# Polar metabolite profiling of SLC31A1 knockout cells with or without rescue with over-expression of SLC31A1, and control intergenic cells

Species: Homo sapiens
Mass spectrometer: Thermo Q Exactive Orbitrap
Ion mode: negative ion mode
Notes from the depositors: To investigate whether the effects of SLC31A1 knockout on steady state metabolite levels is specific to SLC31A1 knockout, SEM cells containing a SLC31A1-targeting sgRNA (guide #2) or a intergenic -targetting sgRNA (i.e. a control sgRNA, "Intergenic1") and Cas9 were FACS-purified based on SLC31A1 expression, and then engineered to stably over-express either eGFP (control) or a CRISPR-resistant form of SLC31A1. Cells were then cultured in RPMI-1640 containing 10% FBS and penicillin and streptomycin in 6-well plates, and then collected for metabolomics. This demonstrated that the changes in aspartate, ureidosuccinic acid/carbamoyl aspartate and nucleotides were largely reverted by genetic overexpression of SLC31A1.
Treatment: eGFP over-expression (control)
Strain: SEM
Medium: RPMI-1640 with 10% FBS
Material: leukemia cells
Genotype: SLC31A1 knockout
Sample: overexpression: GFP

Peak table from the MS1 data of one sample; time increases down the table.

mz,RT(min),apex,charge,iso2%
146.966,17.45,2.4e6,-,-
135.030,17.45,9.4e5,-,-
94.993,17.53,4.1e5,-,-
140.978,17.56,2.5e6,-,-
80.012,17.56,2.0e6,-,-
101.981,17.58,6.3e5,-,-
244.906,17.61,3.2e5,-,-
96.988,17.64,3.2e6,-,-
162.953,17.66,1.0e6,-,-
227.966,17.66,3.4e5,-,-
134.973,17.69,1.2e6,-,-
228.917,17.69,3.9e5,-,-
162.967,17.72,8.7e5,-,-
219.969,17.72,3.7e5,-,-
82.975,17.72,3.5e5,-,-
334.880,17.74,1.0e6,-,-
286.891,17.74,8.4e5,-,-
416.948,17.74,8.2e5,-,-
400.896,17.74,4.9e5,-,-
334.913,17.74,4.1e5,-,-
372.958,17.74,4.1e5,-,-
400.890,17.74,3.1e5,-,-
180.926,17.77,8.3e5,-,-
123.971,17.77,7.2e5,-,-
438.929,17.77,6.2e5,1,-
314.919,17.77,3.8e5,-,-
182.923,17.77,3.0e5,-,-
540.820,17.77,3.0e5,-,-
351.890,17.77,3.0e5,-,-
352.863,17.79,8.3e5,-,-
145.984,17.80,3.5e6,-,-
705.772,17.80,9.5e5,-,-
560.818,17.80,8.4e5,-,-
230.947,17.80,4.8e5,-,-
672.786,17.80,4.0e5,1,-
311.930,17.80,3.8e5,-,-
403.878,17.80,3.7e5,-,-
343.967,17.80,3.1e5,-,-
227.966,17.80,3.0e5,-,-
417.862,17.82,3.2e5,-,-
692.783,17.82,3.2e6,1,-
908.707,17.82,2.5e6,-,-
336.901,17.82,2.5e6,-,-
686.278,17.82,1.6e6,-,-
354.893,17.82,1.3e6,-,-
189.943,17.82,1.2e6,-,-
256.927,17.82,1.2e6,-,-
124.001,17.82,1.1e6,-,-
343.896,17.82,1.1e6,-,-
772.246,17.82,9.8e5,-,-
171.960,17.82,9.6e5,-,-
983.671,17.82,8.9e5,-,-
392.855,17.82,7.3e5,-,-
626.811,17.82,6.5e5,-,-
454.352,17.82,6.3e5,-,-
211.953,17.82,6.2e5,-,-
270.943,17.82,5.9e5,-,-
262.919,17.82,5.7e5,-,-
732.092,17.82,5.6e5,-,-
91.638,17.82,5.4e5,-,-
101.989,17.82,5.3e5,-,-
873.712,17.82,5.1e5,-,-
449.862,17.82,5.1e5,-,-
268.940,17.82,4.8e5,-,-
474.848,17.82,4.2e5,-,-
434.856,17.82,4.2e5,-,-
122.973,17.82,4.0e5,-,-
103.413,17.82,3.7e5,-,-
440.893,17.82,3.3e5,-,-
185.971,17.82,3.2e5,-,-
76.199,17.82,3.1e5,-,-
277.925,17.84,1.4e6,-,-
653.793,17.84,6.0e5,-,-
897.704,17.85,3.5e6,-,-
453.851,17.85,3.3e6,1,-
877.708,17.85,3.3e6,-,-
970.683,17.85,2.6e6,-,-
246.942,17.85,2.5e6,-,-
272.922,17.85,2.1e6,-,-
164.964,17.85,1.9e6,-,-
190.955,17.85,1.8e6,-,-
666.282,17.85,1.8e6,-,-
802.739,17.85,1.7e6,-,-
950.686,17.85,1.6e6,-,-
335.398,17.85,1.6e6,-,-
719.263,17.85,1.4e6,-,-
838.056,17.85,1.4e6,-,-
792.242,17.85,1.4e6,-,-
767.414,17.85,1.2e6,-,-
548.830,17.85,1.1e6,-,-
362.892,17.85,1.1e6,-,-
754.083,17.85,1.0e6,-,-
845.224,17.85,9.7e5,2,-
825.228,17.85,9.7e5,-,-
878.210,17.85,9.6e5,-,-
873.378,17.85,9.1e5,-,-
898.206,17.85,8.3e5,-,-
811.736,17.85,7.5e5,-,-
91.639,17.85,7.3e5,-,-
204.970,17.85,6.8e5,-,-
222.927,17.85,6.5e5,-,-
268.909,17.85,6.3e5,-,-
547.327,17.85,6.3e5,-,-
124.972,17.85,4.7e5,-,-
295.405,17.85,3.8e5,-,-
220.919,17.85,3.7e5,-,-
183.984,17.85,3.5e5,-,-
527.331,17.85,3.5e5,2,-
73.978,17.85,3.3e5,-,-
489.854,17.85,3.3e5,-,-
401.370,17.87,3.5e6,-,-
348.388,17.87,2.9e6,-,-
579.812,17.87,1.3e6,1,-
314.900,17.88,3.1e6,-,-
230.936,17.88,2.6e6,-,-
387.879,17.88,2.0e6,1,21
484.851,17.88,1.9e6,-,-
739.260,17.88,1.3e6,-,-
156.955,17.88,1.3e6,-,-
789.404,17.88,1.1e6,-,-
614.801,17.88,1.1e6,-,-
560.317,17.88,1.0e6,-,-
228.943,17.88,9.2e5,-,-
468.856,17.88,8.8e5,-,-
520.846,17.88,7.0e5,-,-
246.898,17.88,6.9e5,-,-
310.935,17.88,6.6e5,-,-
865.721,17.88,4.9e5,-,-
271.938,17.88,4.8e5,-,-
191.950,17.88,4.7e5,-,-
363.887,17.88,4.7e5,-,-
297.915,17.88,4.4e5,-,-
376.907,17.88,4.3e5,-,-
260.952,17.88,4.0e5,-,-
574.820,17.88,3.8e5,-,-
259.985,17.88,3.4e5,-,-
633.295,17.89,1.4e6,2,-
686.778,17.89,1.0e6,-,-
163.963,17.90,2.1e6,-,-
348.888,17.90,1.7e6,-,-
296.919,17.90,1.6e6,-,-
134.973,17.90,1.6e6,-,-
188.956,17.90,1.3e6,-,-
294.921,17.90,1.3e6,-,-
586.818,17.90,1.2e6,-,-
826.731,17.90,1.1e6,-,-
666.782,17.90,1.0e6,-,-
772.747,17.90,9.3e5,-,-
917.700,17.90,8.1e5,-,-
508.835,17.90,7.9e5,1,-
792.742,17.90,7.0e5,-,-
242.945,17.90,6.5e5,-,-
190.944,17.90,6.4e5,-,-
237.932,17.90,5.7e5,-,-
931.191,17.90,5.5e5,-,-
205.966,17.90,5.3e5,-,-
79.865,17.90,4.8e5,-,-
82.975,17.90,4.5e5,-,-
696.772,17.90,3.8e5,-,-
135.030,17.90,3.6e5,-,-
466.857,17.90,3.4e5,-,-
231.943,17.90,3.4e5,-,-
228.947,17.92,6.9e5,-,-
416.900,17.92,4.8e5,-,-
384.876,17.92,4.4e5,-,-
368.384,17.93,2.9e6,2,-
613.801,17.93,2.8e6,-,-
295.907,17.93,2.5e6,-,-
442.865,17.93,1.9e6,-,-
526.829,17.93,1.5e6,-,-
719.765,17.93,1.4e6,-,-
228.920,17.93,1.4e6,-,-
931.694,17.93,1.2e6,1,-
613.299,17.93,1.2e6,-,-
296.908,17.93,1.1e6,-,-
134.047,17.93,1.0e6,-,-
402.884,17.93,9.1e5,-,-
860.046,17.93,9.0e5,-,-
254.928,17.93,8.3e5,-,-
481.857,17.93,7.8e5,1,-
951.186,17.93,7.7e5,-,-
683.441,17.93,7.3e5,-,-
944.020,17.93,6.4e5,-,-
878.710,17.93,6.2e5,-,-
228.941,17.93,5.9e5,-,-
654.791,17.93,5.5e5,-,-
440.829,17.93,5.1e5,-,-
294.886,17.93,4.4e5,-,-
898.706,17.93,4.2e5,-,-
165.973,17.93,3.7e5,-,-
103.413,17.93,3.4e5,-,-
100.002,17.93,3.4e5,-,-
778.749,17.93,3.3e5,-,-
866.721,17.93,3.3e5,-,-
388.380,17.93,3.1e5,-,-
168.962,17.93,3.0e5,-,-
162.953,17.96,1.1e6,-,-
124.002,17.96,9.8e5,-,-
400.833,17.96,4.1e5,-,-
966.010,17.96,4.1e5,-,-
228.916,17.98,4.8e5,-,-
456.940,17.98,3.3e5,-,-
162.968,18.01,1.1e6,-,-
228.944,18.01,8.1e5,-,-
334.918,18.01,7.2e5,-,-
360.893,18.01,6.3e5,-,-
268.913,18.01,4.1e5,-,-
228.923,18.03,1.3e6,-,-
101.989,18.03,3.6e5,-,-
232.925,18.06,1.1e6,-,-
726.749,18.06,8.4e5,-,-
799.727,18.06,7.5e5,-,-
102.990,18.06,3.3e5,-,-
640.781,18.08,1.2e6,1,-
620.785,18.08,1.0e6,1,-
693.763,18.08,9.6e5,1,-
746.746,18.09,9.0e5,-,-
779.731,18.09,6.7e5,-,-
832.713,18.09,5.9e5,-,-
880.693,18.09,4.1e5,-,-
673.767,18.11,9.3e5,1,-
409.357,18.11,5.0e5,-,-
355.873,18.11,3.3e6,1,-
375.869,18.11,2.7e6,1,-
840.700,18.11,2.0e6,1,-
342.883,18.11,1.7e6,1,-
734.736,18.11,1.4e6,1,-
946.664,18.11,1.0e6,-,-
567.802,18.11,8.0e5,-,-
648.768,18.11,5.6e5,1,-
461.838,18.11,5.1e5,-,-
774.729,18.11,4.7e5,-,-
708.756,18.11,4.4e5,-,-
356.375,18.11,3.6e5,-,-
376.371,18.11,3.4e5,-,-
754.732,18.11,3.3e5,-,-
787.717,18.11,3.2e5,-,-
668.764,18.13,8.7e5,1,-
496.828,18.13,7.3e5,-,-
681.753,18.13,4.3e5,1,-
554.813,18.13,3.2e5,-,-
856.674,18.14,9.1e5,-,-
383.856,18.14,8.5e5,1,-
750.710,18.14,7.9e5,-,-
162.968,18.14,6.5e5,-,-
962.638,18.14,5.2e5,-,-
469.825,18.14,4.9e5,-,-
500.825,18.14,4.4e5,-,-
595.786,18.14,4.4e5,-,-
701.750,18.14,4.1e5,-,-
575.789,18.14,4.0e5,-,-
689.740,18.14,3.7e5,1,-
724.730,18.14,3.2e5,-,-
636.758,18.16,3.2e5,1,-
583.776,18.16,3.0e5,-,-
538.781,18.17,3.6e6,1,15
644.745,18.17,1.9e6,1,15
363.860,18.17,1.5e6,1,-
328.888,18.17,8.9e5,-,-
684.738,18.17,7.2e5,-,-
477.812,18.17,3.3e5,-,-
578.774,18.19,2.1e6,1,19
660.720,18.19,1.1e6,1,25
424.829,18.19,1.1e6,1,-
371.847,18.19,6.5e5,-,-
766.683,18.19,5.8e5,-,-
288.896,18.19,5.7e5,-,-
700.712,18.19,4.8e5,-,-
872.648,18.19,4.7e5,-,-
594.748,18.21,1.3e6,1,23
554.755,18.22,2.3e6,1,20
144.975,18.22,2.0e6,-,-
300.872,18.22,1.2e6,-,-
676.693,18.22,8.5e5,1,37
304.870,18.22,6.7e5,-,-
379.834,18.22,4.4e5,-,-
782.658,18.22,4.2e5,-,-
532.773,18.22,4.0e5,-,-
888.621,18.22,3.9e5,-,-
716.686,18.22,3.8e5,-,-
272.901,18.22,3.5e5,-,-
904.595,18.22,3.1e5,-,-
485.799,18.22,3.0e5,1,-
610.721,18.24,9.8e5,1,26
200.942,18.25,3.0e6,-,-
570.729,18.25,1.6e6,1,36
222.924,18.25,9.3e5,-,-
140.940,18.25,9.1e5,-,-
161.958,18.25,8.5e5,-,-
440.803,18.25,4.2e5,1,-
344.862,18.25,3.9e5,-,-
798.632,18.25,3.7e5,-,-
504.757,18.27,2.3e6,1,28
626.695,18.27,5.6e5,-,-
548.747,18.27,4.1e5,-,-
262.878,18.27,3.1e6,-,-
156.952,18.27,2.7e6,-,-
586.703,18.27,1.1e6,1,42
692.667,18.27,5.8e5,1,-
520.731,18.30,1.5e6,1,38
119.002,18.30,7.8e5,-,-
536.705,18.30,7.0e5,-,-
184.929,18.30,6.2e5,-,-
261.883,18.30,5.2e5,-,-
116.929,18.30,4.7e5,-,-
708.641,18.30,3.9e5,-,-
480.738,18.32,2.2e6,1,37
604.675,18.32,3.2e5,-,-
141.974,18.33,9.9e5,-,-
196.906,18.33,6.6e5,-,-
564.721,18.33,4.6e5,-,-
316.846,18.33,4.1e5,-,-
360.798,18.35,1.4e6,-,-
602.677,18.35,7.0e5,-,-
580.695,18.35,3.2e5,-,-
320.844,18.35,1.2e6,-,-
618.651,18.35,3.8e5,-,-
238.898,18.35,3.5e5,-,-
420.801,18.35,3.2e5,-,-
538.703,18.37,3.0e5,-,-
154.915,18.38,3.4e6,-,-
72.970,18.38,2.9e6,-,-
414.766,18.38,2.0e6,1,38
374.774,18.38,1.9e6,1,36
118.958,18.38,1.5e6,-,-
294.826,18.38,1.1e6,-,-
496.712,18.38,1.1e6,1,50
200.903,18.38,9.6e5,-,-
97.984,18.38,8.0e5,-,-
338.816,18.38,4.4e5,-,-
172.926,18.38,4.0e5,-,-
436.775,18.38,3.7e5,1,-
254.872,18.38,3.3e5,-,-
216.916,18.41,1.1e6,-,-
156.913,18.41,4.9e5,-,-
210.882,18.41,4.7e5,-,-
177.931,18.41,4.7e5,-,-
336.818,18.43,1.3e6,1,-
430.740,18.43,5.1e5,-,-
226.018,18.44,3.0e5,1,-
105.019,18.46,3.5e5,-,-
117.955,18.49,8.7e5,-,-
116.929,18.57,6.9e5,-,-
432.921,18.57,3.9e5,-,-
94.993,18.65,5.7e5,-,-
162.940,18.68,3.7e5,-,-
366.844,18.79,4.1e5,1,14
105.019,18.82,4.5e5,-,-
128.035,18.87,1.7e6,-,-
310.878,18.90,4.4e5,1,-
94.993,19.06,6.0e5,-,-
228.932,19.12,1.0e6,-,-
334.897,19.12,5.5e5,-,-
350.871,19.12,4.5e5,-,-
268.925,19.12,4.1e5,-,-
400.868,19.12,3.9e5,-,-
416.842,19.12,3.7e5,1,-
146.966,19.26,2.5e6,-,-
138.020,19.26,7.6e5,-,-
105.019,19.28,5.0e5,-,-
94.993,19.31,6.1e5,-,-
105.019,19.37,5.2e5,-,-
95.980,19.45,1.3e6,-,-
138.020,19.45,7.7e5,-,-
134.047,19.48,7.0e5,-,-
94.993,19.58,7.0e5,-,-
94.993,19.67,7.3e5,-,-
95.980,19.80,1.4e6,-,-
105.019,19.80,5.7e5,-,-
